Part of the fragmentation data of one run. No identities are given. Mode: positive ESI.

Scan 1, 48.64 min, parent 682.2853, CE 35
{"mass": [301.161,549.157,286.167,595.112,463.214],
 "h": [100,57,10,8,5]}

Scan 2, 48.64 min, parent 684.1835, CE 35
{"mass": [651.273,525.262,301.133,551.187,302.175,303.173,467.282,633.290,511.136,493.232],
 "h": [100,28,15,13,11,11,10,10,8,8]}

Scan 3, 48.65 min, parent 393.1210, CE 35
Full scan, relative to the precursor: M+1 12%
{"mass": [289.123,271.165,375.098,307.168,243.161,217.073,349.168],
 "h": [100,28,26,9,5,5,4]}

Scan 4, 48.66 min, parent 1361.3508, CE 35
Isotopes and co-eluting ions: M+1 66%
{"mass": [849.713],
 "h": [100]}

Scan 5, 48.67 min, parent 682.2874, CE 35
{"mass": [301.190,549.178,286.189,595.118,463.153],
 "h": [100,57,10,7,5]}

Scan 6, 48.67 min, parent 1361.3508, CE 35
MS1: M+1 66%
{"mass": [1302.257,978.744],
 "h": [100,91]}

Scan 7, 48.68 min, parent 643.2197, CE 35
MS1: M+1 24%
{"mass": [599.157,435.346,479.269,253.317],
 "h": [100,71,15,7]}

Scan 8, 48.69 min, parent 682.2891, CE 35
{"mass": [301.165,549.203,286.204,595.101,302.268,550.165,463.178],
 "h": [100,56,9,8,5,5,4]}

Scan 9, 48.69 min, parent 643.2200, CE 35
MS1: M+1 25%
{"mass": [599.170,435.295,479.268,253.205,417.056],
 "h": [100,39,12,6,4]}

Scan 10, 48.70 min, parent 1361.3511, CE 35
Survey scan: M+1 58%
{"mass": [1218.171],
 "h": [100]}

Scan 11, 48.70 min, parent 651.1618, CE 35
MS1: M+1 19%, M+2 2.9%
{"mass": [271.084,519.226,633.303,467.305,403.294,317.287,493.276,565.249,615.281,433.222],
 "h": [100,62,25,23,13,7,6,6,6,4]}

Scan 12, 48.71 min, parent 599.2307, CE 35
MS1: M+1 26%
{"mass": [435.340,417.290,253.202,453.356,271.128],
 "h": [100,31,17,15,11]}

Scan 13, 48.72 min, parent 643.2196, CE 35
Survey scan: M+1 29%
{"mass": [599.169,435.198,479.258,253.175,417.356],
 "h": [100,44,17,9,8]}

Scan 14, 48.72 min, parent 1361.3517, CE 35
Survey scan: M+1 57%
{"mass": [848.595,760.734],
 "h": [100,93]}

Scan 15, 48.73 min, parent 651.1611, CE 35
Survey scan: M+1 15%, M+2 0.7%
{"mass": [271.148,519.186,467.287,633.381,403.221,493.334,317.272,565.140,607.337,615.429],
 "h": [100,69,36,23,20,18,10,7,6,5]}

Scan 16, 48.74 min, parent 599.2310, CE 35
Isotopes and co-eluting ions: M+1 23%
{"mass": [435.303,417.273,253.114,453.382,271.188],
 "h": [100,42,29,21,17]}

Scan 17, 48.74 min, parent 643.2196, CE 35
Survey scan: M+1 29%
{"mass": [600.336,436.260,599.263,435.210,480.284,253.137,418.262,479.272],
 "h": [100,30,22,21,10,9,5,5]}

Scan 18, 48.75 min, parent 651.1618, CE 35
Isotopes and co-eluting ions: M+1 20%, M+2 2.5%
{"mass": [271.144,519.252,467.245,633.172,403.179,493.349,317.224,511.141,433.181,615.284],
 "h": [100,58,43,29,23,18,11,10,7,7]}

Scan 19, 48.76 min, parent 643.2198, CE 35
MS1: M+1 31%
{"mass": [600.312,436.267,435.097,599.164,480.271,479.263,254.174,253.138],
 "h": [100,38,21,14,6,6,6,5]}

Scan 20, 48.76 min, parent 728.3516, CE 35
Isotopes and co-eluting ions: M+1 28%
{"mass": [696.369,403.413,367.191,710.560,512.073,682.387],
 "h": [100,58,52,41,35,24]}

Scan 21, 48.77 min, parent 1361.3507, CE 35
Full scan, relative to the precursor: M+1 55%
{"mass": [681.207,682.244,549.165,813.154,550.078],
 "h": [100,35,14,7,4]}

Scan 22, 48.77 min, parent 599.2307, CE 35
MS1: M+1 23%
{"mass": [435.213,417.365,453.281,253.196,271.186,571.402],
 "h": [100,19,16,14,10,8]}

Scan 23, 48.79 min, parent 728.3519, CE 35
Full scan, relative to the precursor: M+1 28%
{"mass": [709.414,710.489,712.458,545.290,274.217,581.111,696.237,401.471,668.483,365.425],
 "h": [100,42,39,37,35,29,27,23,21,21]}

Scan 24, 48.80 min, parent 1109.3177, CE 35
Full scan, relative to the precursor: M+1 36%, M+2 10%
{"mass": [733.324],
 "h": [100]}

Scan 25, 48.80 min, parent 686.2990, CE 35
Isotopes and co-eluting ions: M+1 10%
{"mass": [653.268,527.282,654.320,635.271,526.271,649.271,469.301,513.217,495.285,667.286],
 "h": [100,20,11,10,9,8,7,5,5,4]}

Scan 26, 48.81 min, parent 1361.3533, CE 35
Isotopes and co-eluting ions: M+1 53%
{"mass": [681.111,682.216,549.232,813.034,814.033,550.130],
 "h": [100,74,16,12,11,8]}

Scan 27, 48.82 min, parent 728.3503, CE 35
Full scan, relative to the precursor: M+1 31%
{"mass": [710.371,379.257,421.442,482.362,499.229],
 "h": [100,23,21,16,15]}

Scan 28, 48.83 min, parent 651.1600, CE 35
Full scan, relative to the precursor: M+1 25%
{"mass": [271.049,519.220,468.348,467.254,634.325,272.177,520.278,633.313,403.244,404.322],
 "h": [100,62,59,57,57,51,46,29,25,21]}

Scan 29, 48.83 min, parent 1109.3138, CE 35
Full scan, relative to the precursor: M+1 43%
{"mass": [747.607,828.682],
 "h": [100,93]}

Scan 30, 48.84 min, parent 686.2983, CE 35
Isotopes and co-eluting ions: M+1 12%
{"mass": [653.271,654.390,527.237,635.305,526.272,649.296,469.316,528.236,495.230,513.193],
 "h": [100,24,24,10,8,8,7,6,5,5]}

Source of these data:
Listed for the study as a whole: Petroselinum crispum, blank sample
Instrument: LTQ-FT (Thermo Fisher Scientific)
Run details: tissue: shoot; cultivar: Paramount; organism: Petroselinum crispum; treatment: cultivation shelf grown, 15N labeled
Title: LC-MS analysis of parsley
